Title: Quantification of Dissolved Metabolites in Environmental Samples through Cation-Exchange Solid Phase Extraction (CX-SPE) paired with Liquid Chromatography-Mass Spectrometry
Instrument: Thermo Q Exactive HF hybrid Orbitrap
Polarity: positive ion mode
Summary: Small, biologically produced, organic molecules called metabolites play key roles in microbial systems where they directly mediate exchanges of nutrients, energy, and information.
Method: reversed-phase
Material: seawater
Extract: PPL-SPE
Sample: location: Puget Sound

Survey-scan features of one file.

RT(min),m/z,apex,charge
0.73,159.031,2.4e5,-
0.73,364.811,1.8e5,-
0.73,157.122,1.7e5,-
0.73,376.143,1.6e5,-
0.73,278.901,1.5e5,-
0.73,336.860,1.3e5,-
0.73,136.039,1.2e5,-
0.73,422.769,1.1e5,-
0.73,416.814,9.9e4,-
0.73,184.043,9.7e4,-
0.73,330.861,8.9e4,-
0.73,398.833,8.2e4,-
0.73,158.913,8.1e4,-
0.73,149.060,7.9e4,-
0.73,121.065,7.5e4,-
0.73,292.864,7.4e4,-
0.73,180.380,7.4e4,-
0.73,195.088,7.3e4,-
0.73,149.971,7.1e4,-
0.73,181.646,6.8e4,-
0.73,119.086,6.6e4,-
0.73,273.127,6.4e4,-
0.73,116.082,6.4e4,-
0.74,114.092,4.6e5,-
0.74,115.076,3.9e5,-
0.74,216.097,2.9e5,-
0.74,328.864,2.6e5,-
0.74,215.087,2.2e5,-
0.74,268.872,2.0e5,-
0.74,165.988,1.8e5,-
0.74,232.908,1.5e5,-
0.74,356.859,1.5e5,-
0.74,139.112,1.5e5,-
0.74,388.819,1.1e5,-
0.74,244.902,1.1e5,-
0.74,284.850,1.0e5,-
0.74,169.122,9.6e4,-
0.74,208.859,9.0e4,-
0.74,404.819,9.0e4,-
0.74,372.844,8.7e4,-
0.74,211.062,8.5e4,-
0.74,153.128,8.4e4,-
0.74,336.956,8.4e4,-
0.74,394.819,8.3e4,-
0.74,109.076,8.2e4,-
0.74,424.766,7.1e4,-
0.74,444.781,6.8e4,-
0.74,230.913,4.2e5,-
0.74,216.094,2.2e5,-
0.74,170.027,2.0e5,-
0.74,206.139,2.0e5,-
0.74,142.004,1.7e5,-
0.74,183.965,1.4e5,-
0.74,386.823,1.4e5,-
0.74,139.075,1.3e5,-
0.74,113.097,1.3e5,-
0.74,229.958,1.2e5,-
0.74,115.948,1.1e5,-
0.74,324.928,9.3e4,-
0.74,372.191,9.1e4,-
0.74,256.941,8.9e4,-
0.74,382.837,8.5e4,-
0.74,240.850,8.1e4,-
0.74,247.079,8.1e4,-
0.74,190.998,7.9e4,-
0.74,256.917,7.2e4,-
0.74,104.969,7.0e4,-
0.74,180.784,6.9e4,-
0.74,446.778,6.9e4,-
0.74,366.807,6.8e4,-
0.74,400.839,6.6e4,-
0.75,251.940,3.0e5,-
0.75,119.992,2.6e5,-
0.75,228.924,2.4e5,-
0.75,250.992,2.4e5,-
0.75,100.937,2.3e5,-
0.75,202.994,2.2e5,-
0.75,160.023,2.1e5,-
0.75,217.068,1.9e5,-
0.75,244.024,1.8e5,-
0.75,267.918,1.4e5,-
0.75,284.936,1.4e5,-
0.75,226.891,1.2e5,-
0.75,144.934,1.1e5,-
0.75,200.033,9.7e4,-
0.75,270.869,8.6e4,-
0.75,150.965,7.9e4,-
0.75,186.046,7.2e4,-
0.75,274.122,7.2e4,-
0.75,210.856,7.0e4,-
0.75,202.997,4.3e5,-
0.75,126.137,3.1e5,-
0.75,185.154,9.2e4,-
0.75,142.052,8.0e4,-
0.75,332.852,7.0e4,-
0.76,129.091,2.8e5,-
0.76,94.006,1.9e5,-
0.76,231.947,1.6e5,-
0.76,352.845,9.6e4,-
0.76,203.952,9.4e4,-
